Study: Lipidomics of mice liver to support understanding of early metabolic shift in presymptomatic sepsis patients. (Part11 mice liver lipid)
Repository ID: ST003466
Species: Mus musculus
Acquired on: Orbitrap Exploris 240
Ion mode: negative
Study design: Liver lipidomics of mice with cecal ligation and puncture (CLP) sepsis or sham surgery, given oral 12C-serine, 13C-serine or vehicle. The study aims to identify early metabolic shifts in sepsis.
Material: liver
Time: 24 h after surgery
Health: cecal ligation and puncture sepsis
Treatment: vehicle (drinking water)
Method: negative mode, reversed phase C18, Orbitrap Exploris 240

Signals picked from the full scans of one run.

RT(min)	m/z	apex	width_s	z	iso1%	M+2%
7.42	306.937	9.3e4	7	-	-	-
7.42	1112.488	8.8e4	7	-	-	-
7.42	504.135	8.2e4	4	-	-	-
7.42	972.503	7.9e4	8	-	-	-
7.42	912.531	7.3e4	4	-	-	-
7.43	988.548	2.8e5	7	1	46	-
7.43	228.960	1.7e5	7	-	-	-
7.43	271.007	1.3e5	8	-	-	-
7.43	229.874	1.2e5	6	-	-	-
7.43	1054.455	9.9e4	4	-	-	-
7.43	905.539	9.4e4	9	-	-	-
7.43	248.960	7.8e4	8	-	-	-
7.44	947.182	4.0e5	6	-	-	-
7.44	842.546	2.9e5	8	-	-	-
7.44	897.185	1.9e5	4	1	79	-
7.44	896.185	1.5e5	5	-	-	-
7.44	932.104	1.2e5	3	1	78	74
7.44	966.553	1.1e5	10	1	69	-
7.44	815.503	1.0e5	5	-	-	-
7.44	239.903	9.6e4	8	-	-	-
7.44	899.565	8.4e4	5	-	-	-
7.45	982.533	4.7e5	9	1	61	25
7.45	986.469	3.3e5	5	1	48	29
7.45	1050.521	2.4e5	7	1	56	-
7.45	894.480	2.2e5	8	1	50	-
7.45	844.549	1.8e5	10	1	42	-
7.45	903.150	1.8e5	5	1	82	72
7.45	886.490	1.5e5	3	-	-	-
7.45	869.565	1.5e5	7	-	-	-
7.45	925.500	1.4e5	5	1	84	-
7.45	873.493	1.2e5	3	-	-	-
7.45	902.505	1.1e5	5	1	76	-
7.45	711.497	1.1e5	10	-	-	-
7.45	1048.438	1.0e5	6	-	-	-
7.45	1116.426	9.0e4	3	-	-	-
7.45	937.545	8.7e4	8	-	-	-
7.45	937.455	8.6e4	6	-	-	-
7.46	570.465	3.5e5	4	1	40	40
7.46	597.485	1.6e5	5	-	-	-
7.46	833.513	1.6e5	5	-	-	-
7.46	904.540	1.6e5	8	-	-	-
7.46	872.486	1.3e5	5	-	-	-
7.46	734.534	1.0e5	4	-	-	-
7.46	1068.493	1.0e5	4	-	-	-
7.46	911.530	8.8e4	6	-	-	-
7.47	948.182	3.3e5	7	1	79	42
7.49	990.484	9.0e4	4	-	-	-
7.50	815.178	4.3e5	8	1	74	-
7.50	201.071	1.9e5	13	-	-	-
7.50	655.068	1.3e5	6	-	-	-
7.51	203.082	3.0e5	12	-	-	-
7.51	835.568	1.3e5	7	-	-	-
7.51	870.603	9.9e4	7	-	-	-
7.52	656.067	1.5e5	5	-	-	-
7.52	893.159	8.6e4	13	1	87	-
7.53	951.493	2.3e5	16	-	-	-
7.53	200.894	1.1e5	12	-	-	-
7.53	227.494	1.1e5	10	-	-	-
7.54	203.087	4.8e5	10	-	-	-
7.54	653.089	1.2e5	8	-	-	-
7.54	838.185	9.2e4	8	-	-	-
7.57	742.538	3.4e5	10	-	-	-
7.57	743.539	2.7e5	9	-	-	-
7.57	950.492	2.6e5	17	-	-	-
7.57	834.566	1.8e5	7	-	-	-
7.57	687.151	8.3e4	4	-	-	-
7.58	200.644	2.3e5	10	-	-	-
7.58	878.125	1.0e5	6	-	-	-
7.58	200.637	9.9e4	12	-	-	-
7.58	200.888	9.6e4	7	-	-	-
7.59	757.190	2.0e5	6	-	-	-
7.59	758.191	1.8e5	7	-	-	-
7.59	759.190	1.5e5	6	-	-	-
7.59	1008.541	1.0e5	10	-	-	-
7.60	593.122	3.1e5	11	-	-	-
7.60	203.074	2.3e5	12	-	-	-
7.60	505.052	1.9e5	9	-	-	-
7.60	445.085	1.5e5	8	-	-	-
7.60	989.493	1.2e5	12	-	-	-
7.60	506.052	1.2e5	6	-	-	-
7.60	685.151	1.2e5	10	-	-	-
7.60	449.312	9.4e4	6	-	-	-
7.62	607.328	2.9e5	13	-	-	-
7.62	594.123	2.1e5	10	-	-	-
7.62	222.985	9.3e4	9	-	-	-
7.63	916.540	3.7e5	14	1	62	-
7.63	641.107	1.6e5	6	-	-	-
7.63	836.545	1.5e5	10	-	-	-
7.63	924.492	1.0e5	10	-	-	-
7.63	565.281	9.2e4	8	-	-	-
7.64	819.550	4.8e5	24	-	-	-
7.64	886.519	4.2e5	10	1	79	-
7.64	494.245	3.9e5	13	-	-	-
7.64	877.578	1.5e5	12	-	-	-
7.64	949.505	1.5e5	12	-	-	-
7.64	871.182	1.4e5	7	1	77	-
7.64	984.527	1.3e5	9	1	63	-
7.64	373.045	7.5e4	4	-	-	-
7.65	860.519	3.8e5	8	1	49	42
7.65	936.539	2.2e5	16	1	59	-
7.65	954.508	2.1e5	14	1	47	-
7.65	948.497	1.3e5	26	-	-	-
7.65	465.247	1.3e5	12	-	-	-
7.65	1046.497	1.1e5	7	-	-	-
7.65	829.193	9.9e4	5	1	77	-
7.66	793.169	1.5e5	6	-	-	-
7.66	794.168	1.4e5	7	-	-	-
7.66	608.331	1.3e5	11	-	-	-
7.66	507.294	8.3e4	8	-	-	-
7.66	300.013	7.5e4	9	-	-	-
7.67	1062.476	3.0e5	8	1	51	-
7.67	873.156	2.7e5	6	1	77	67
7.67	1006.523	1.7e5	7	-	-	-
7.67	688.492	1.7e5	7	1	46	-
7.67	952.491	1.6e5	6	-	-	-
7.67	795.165	1.6e5	6	1	50	-
7.67	1016.484	1.4e5	14	1	79	69
7.67	918.542	1.3e5	16	1	41	-
7.67	944.488	7.9e4	10	-	-	-
7.67	892.084	7.8e4	5	-	-	-
7.68	249.978	4.0e5	3	-	-	-
7.68	235.926	3.2e5	3	-	-	-
7.68	1068.493	2.8e5	7	1	50	-
7.68	922.493	2.4e5	8	1	57	-
7.68	239.949	2.3e5	3	-	-	-
7.68	902.112	2.1e5	5	1	85	76
7.68	1007.536	1.8e5	8	-	-	-
7.68	993.486	1.7e5	12	-	-	-
7.68	225.897	1.7e5	5	-	-	-
7.68	990.481	1.6e5	7	1	71	-
7.68	1061.475	1.4e5	7	-	-	-
7.68	928.505	1.3e5	7	1	49	-
7.68	217.866	9.9e4	6	-	-	-
7.68	239.903	9.7e4	20	-	-	-
7.68	205.988	8.9e4	3	-	-	-
7.68	1136.481	8.6e4	5	-	-	-
7.68	1058.469	7.5e4	7	1	70	-
7.69	1130.463	1.5e5	7	-	-	-
7.69	938.474	1.4e5	18	1	61	-
7.69	1084.466	9.3e4	6	-	-	-
7.69	1006.459	8.6e4	9	1	55	-
7.69	1198.450	7.6e4	7	-	-	-
7.69	229.920	7.4e4	9	-	-	-
7.70	204.974	2.0e5	10	-	-	-
7.71	252.997	2.2e5	9	-	-	-
7.71	1032.531	1.0e5	15	-	-	-
7.71	271.921	8.0e4	9	-	-	-
7.72	242.943	1.5e5	8	-	-	-
7.72	221.843	1.1e5	6	-	-	-
7.75	965.548	1.8e5	28	1	46	-
7.75	1094.508	1.5e5	17	1	54	-
7.75	888.531	1.3e5	20	1	38	-
7.75	761.581	1.1e5	8	1	36	-
7.75	254.957	9.8e4	7	-	-	-
7.76	786.529	3.6e5	9	1	42	-
7.76	843.167	1.4e5	7	1	62	53
7.76	978.506	8.3e4	12	-	-	-
7.77	1026.520	4.1e5	14	1	56	-
7.77	880.538	3.0e5	12	1	53	-
7.77	820.550	2.6e5	27	1	43	-
7.77	1033.548	8.5e4	15	-	-	-
7.77	974.507	7.7e4	9	1	72	-
7.78	964.548	3.7e5	18	-	-	-
7.78	942.555	1.4e5	12	-	-	-
7.78	797.533	9.8e4	9	-	-	-
7.78	829.682	7.8e4	3	-	-	-
7.79	1496.068	1.2e5	12	1	104	53
7.79	990.550	1.1e5	12	-	-	-
7.79	1088.492	1.1e5	16	1	66	-
7.79	858.457	1.1e5	4	-	-	-
7.79	962.553	1.0e5	11	-	-	-
7.79	648.482	9.7e4	7	-	-	-
7.79	944.558	8.7e4	12	-	-	-
7.79	871.163	7.8e4	9	-	-	-
7.79	1042.494	7.8e4	14	1	76	-
7.79	899.570	7.5e4	21	-	-	-
7.80	521.082	2.1e5	7	-	-	-
7.80	893.155	1.4e5	9	-	-	-
7.80	976.506	1.1e5	13	-	-	-
7.80	522.195	9.5e4	18	-	-	-
7.81	845.566	1.9e5	13	-	-	-
7.81	580.494	1.3e5	7	1	49	-
7.81	932.564	9.5e4	7	-	-	-
7.81	1156.478	8.4e4	15	-	-	-
7.81	803.106	8.1e4	7	1	67	59
7.82	878.590	4.1e5	12	1	58	-
7.82	814.539	4.0e5	8	1	47	-
7.82	567.088	3.6e5	6	1	48	33
7.82	833.189	3.3e5	7	1	81	59
7.82	898.569	2.6e5	13	-	-	-
7.82	852.492	2.5e5	9	-	-	-
7.82	880.195	2.0e5	6	1	87	39
7.82	912.537	1.9e5	13	1	67	-
7.82	887.439	1.6e5	9	1	63	-
7.82	801.504	1.2e5	11	-	-	-
7.82	522.083	1.2e5	5	1	35	-
7.82	883.433	1.2e5	9	-	-	-
7.82	895.155	1.1e5	8	1	41	-
7.82	739.441	1.1e5	5	-	-	-
7.82	920.477	1.0e5	12	-	-	-
7.82	921.479	1.0e5	12	-	-	-
7.82	869.166	9.4e4	11	1	84	-
7.82	838.431	9.3e4	6	1	35	-
7.82	929.433	7.7e4	7	-	-	-
7.82	955.427	7.6e4	9	-	-	-
7.82	882.535	7.4e4	7	-	-	-
7.83	872.488	2.9e5	8	1	63	-
7.83	879.194	2.2e5	8	-	-	-
7.83	231.932	2.1e5	18	-	-	-
7.83	823.482	2.1e5	20	-	-	-
7.83	901.485	1.9e5	10	1	40	-
7.83	421.226	1.7e5	11	1	25	-
7.83	739.424	1.5e5	8	-	-	-
7.83	943.559	1.3e5	10	-	-	-
7.83	886.441	1.3e5	11	-	-	-
7.83	894.157	1.3e5	8	-	-	-
7.83	925.440	8.3e4	9	-	-	-
7.84	836.475	4.1e5	11	1	50	19
7.84	937.456	3.1e5	12	-	-	-
7.84	863.162	1.1e5	6	-	-	-
7.84	977.507	1.0e5	10	-	-	-
7.84	892.431	9.4e4	6	-	-	-
7.84	846.568	9.4e4	15	-	-	-
7.84	885.446	8.5e4	8	-	-	-
7.84	817.158	8.4e4	7	-	-	-
7.84	1028.527	7.8e4	15	-	-	-
7.86	853.492	1.6e5	10	-	-	-
7.86	492.362	1.2e5	12	1	28	-
7.86	914.539	1.1e5	10	-	-	-
7.86	739.578	1.0e5	6	-	-	-
7.87	773.533	3.3e5	9	-	-	-
7.87	796.466	3.2e5	11	1	54	-
7.87	1066.410	1.2e5	12	-	-	-
7.87	950.463	8.4e4	5	-	-	-
7.87	997.421	7.6e4	9	-	-	-
7.87	205.988	7.3e4	3	-	-	-
7.88	998.424	2.0e5	12	1	55	-
7.88	876.490	9.7e4	15	-	-	-
7.88	926.430	9.4e4	12	-	-	-
7.89	1004.440	2.3e5	10	1	57	-
7.89	858.449	1.7e5	8	1	49	34
7.89	884.438	1.3e5	10	-	-	-
7.89	980.522	9.1e4	15	-	-	-
7.89	864.454	8.0e4	12	-	-	-
7.89	942.409	8.0e4	10	-	-	-
7.90	942.470	1.2e5	12	1	75	-
7.91	512.167	1.2e5	5	1	46	28
7.91	271.921	7.8e4	6	-	-	-
7.92	215.869	1.2e5	7	-	-	-
7.92	211.949	9.1e4	9	-	-	-
7.92	318.023	7.5e4	4	-	-	-
7.94	890.587	8.3e4	18	1	66	-
7.96	502.859	1.0e5	11	-	-	-
7.96	954.433	9.3e4	22	-	-	-
7.96	1084.124	7.6e4	7	1	106	-
7.96	294.885	7.6e4	10	-	-	-
7.97	1054.155	3.8e5	11	-	-	-
7.97	1065.213	2.8e5	7	1	70	61
7.97	836.581	2.5e5	10	1	72	-
7.97	1047.117	2.0e5	9	-	-	-
7.97	1064.126	1.4e5	9	1	76	-
7.97	1179.161	1.3e5	11	1	76	-
7.97	1063.125	1.1e5	9	-	-	-
7.97	1039.128	1.1e5	11	-	-	-
7.97	1038.130	9.8e4	9	-	-	-
7.97	1067.122	8.3e4	8	-	-	-
7.97	1056.097	8.2e4	7	-	-	-
7.99	993.201	2.4e5	8	1	93	-
7.99	1064.225	1.8e5	8	-	-	-
7.99	316.075	1.1e5	11	-	-	-
7.99	248.900	9.9e4	7	-	-	-
7.99	1104.132	8.7e4	9	-	-	-
7.99	508.876	8.6e4	6	-	-	-
7.99	1115.226	8.0e4	6	-	-	-
8.00	1092.103	3.5e5	11	1	70	43
8.00	1078.113	1.8e5	12	-	-	-
8.00	298.047	1.7e5	8	-	-	-
8.00	981.227	1.4e5	9	1	43	-
8.00	1075.111	1.3e5	10	-	-	-
8.00	1090.181	1.2e5	8	1	67	-
8.00	1178.158	1.1e5	7	-	-	-
8.00	1076.177	1.0e5	6	-	-	-
8.00	777.526	9.4e4	9	-	-	-
8.00	998.124	8.9e4	9	1	70	-
8.00	570.846	8.4e4	7	-	-	-
8.01	241.056	4.4e5	10	-	-	-
8.01	1100.133	2.2e5	11	-	-	-
8.01	1034.160	1.2e5	8	1	79	82
8.01	1055.095	1.1e5	6	-	-	-
8.01	985.212	1.1e5	5	1	55	99
8.01	1005.153	9.5e4	9	1	94	102
8.01	742.539	9.1e4	7	-	-	-
8.02	1090.104	3.1e5	10	-	-	-
8.02	995.199	2.9e5	9	1	76	55
8.02	1063.230	1.9e5	8	-	-	-
8.02	1037.088	1.5e5	8	-	-	-
8.02	982.534	1.5e5	12	-	-	-
8.02	463.113	1.5e5	7	-	-	-
8.02	995.125	1.4e5	6	1	91	91
8.02	976.233	1.2e5	10	-	-	-
8.02	1013.231	1.2e5	7	-	-	-
8.02	1048.116	1.1e5	8	-	-	-
8.02	1039.205	9.1e4	6	-	-	-
8.02	1020.434	8.8e4	7	-	-	-
8.02	842.544	8.0e4	15	1	81	-
8.03	1072.180	5.0e5	8	1	93	58
8.03	1030.454	3.1e5	9	-	-	-
8.03	920.563	2.9e5	11	1	60	-
8.03	1046.117	2.8e5	9	-	-	-
8.03	901.501	2.8e5	11	-	-	-
8.03	776.522	2.4e5	11	-	-	-
8.03	1024.437	2.2e5	9	-	-	-
8.03	1076.112	1.6e5	10	-	-	-
8.03	968.485	1.4e5	10	1	78	-
8.03	440.888	1.4e5	12	-	-	-
8.03	824.481	1.3e5	10	1	64	-
8.03	299.044	1.2e5	11	-	-	-
8.03	850.500	9.1e4	5	-	-	-
8.03	1008.152	8.6e4	5	-	-	-
8.03	1050.520	8.4e4	10	1	83	-
8.03	1069.063	8.4e4	7	-	-	-
8.04	822.481	3.5e5	12	-	-	-
8.04	224.027	3.4e5	11	-	-	-
8.04	225.025	2.9e5	8	-	-	-
8.04	1079.112	2.8e5	11	1	69	52
8.04	926.499	2.1e5	9	1	49	-
8.04	841.579	2.0e5	6	-	-	-
8.04	1077.112	1.8e5	11	-	-	-
8.04	1092.425	1.4e5	11	-	-	-
8.04	952.434	1.3e5	19	1	70	-
8.04	1177.159	1.1e5	8	-	-	-
8.04	768.535	1.1e5	9	-	-	-
8.04	729.177	1.1e5	14	1	65	-
8.04	946.492	1.1e5	9	1	57	-
8.04	988.549	1.0e5	8	-	-	-
8.04	741.160	1.0e5	10	-	-	-
8.04	867.185	9.0e4	8	-	-	-
8.04	868.186	9.0e4	7	-	-	-
8.04	827.518	8.9e4	11	-	-	-
8.04	742.160	8.8e4	11	-	-	-
8.04	1181.161	8.1e4	8	-	-	-
8.05	862.490	3.4e5	11	1	53	18
8.05	1091.106	3.4e5	10	-	-	-
8.05	1101.133	2.5e5	11	1	93	60
8.05	884.466	2.2e5	9	1	56	-
8.05	878.504	2.0e5	11	1	64	-
8.05	669.120	1.7e5	9	1	63	33
8.05	579.070	1.6e5	8	-	-	-
8.05	1049.116	1.5e5	8	-	-	-
8.05	1160.412	1.0e5	11	-	-	-
8.05	983.536	8.9e4	8	-	-	-
8.06	462.116	2.1e5	11	-	-	-
8.06	849.495	2.0e5	14	-	-	-
8.06	910.453	1.2e5	5	1	90	-
8.06	902.506	1.1e5	12	-	-	-
8.06	1025.443	1.1e5	10	-	-	-
8.06	1023.433	9.8e4	11	-	-	-
8.06	909.448	9.0e4	12	-	-	-
8.07	840.575	3.1e5	8	-	-	-
8.07	507.121	2.6e5	9	1	38	-
8.07	927.561	1.5e5	9	-	-	-
8.07	890.468	1.5e5	9	-	-	-
8.07	978.440	1.3e5	9	1	64	-
8.07	916.471	1.3e5	14	1	72	-
8.07	580.071	1.2e5	6	-	-	-
8.07	955.551	9.8e4	7	-	-	-
8.07	1046.430	9.1e4	7	-	-	-
8.08	865.590	2.2e5	9	1	53	-
8.08	898.502	1.6e5	9	1	40	-
8.08	1031.459	1.3e5	9	1	50	-
8.08	1098.443	1.0e5	11	-	-	-
8.08	1093.430	8.2e4	9	-	-	-
8.08	937.182	7.3e4	6	-	-	-
8.10	1482.043	1.3e5	5	-	-	-
8.10	984.545	9.5e4	10	-	-	-
8.11	914.456	1.4e5	12	-	-	-
8.11	981.443	1.1e5	13	-	-	-
8.11	811.127	7.5e4	4	-	-	-
8.12	903.153	3.7e5	9	1	74	70
8.12	848.486	2.7e5	15	-	-	-
8.12	796.598	1.4e5	9	-	-	-
8.12	861.184	1.1e5	8	-	-	-
8.12	859.186	1.1e5	7	-	-	-
8.13	896.185	4.5e5	9	1	77	65
8.13	249.978	3.3e5	8	-	-	-
8.13	933.107	2.8e5	7	-	-	-
8.13	862.596	1.8e5	10	1	49	-
8.13	892.172	1.4e5	10	-	-	-
8.13	925.079	9.7e4	9	-	-	-
8.13	922.078	9.7e4	9	2	126	-
8.13	654.088	9.2e4	5	1	68	-
8.13	718.519	9.0e4	8	-	-	-
8.14	815.178	4.8e5	8	1	80	68
8.14	1480.037	2.8e5	6	1	74	-
8.14	893.170	1.5e5	9	-	-	-
8.14	653.089	1.1e5	10	-	-	-
8.15	818.178	1.8e5	8	1	52	-
8.15	1042.412	1.4e5	13	1	60	-
8.15	840.453	1.2e5	9	-	-	-
8.15	896.427	8.1e4	9	-	-	-
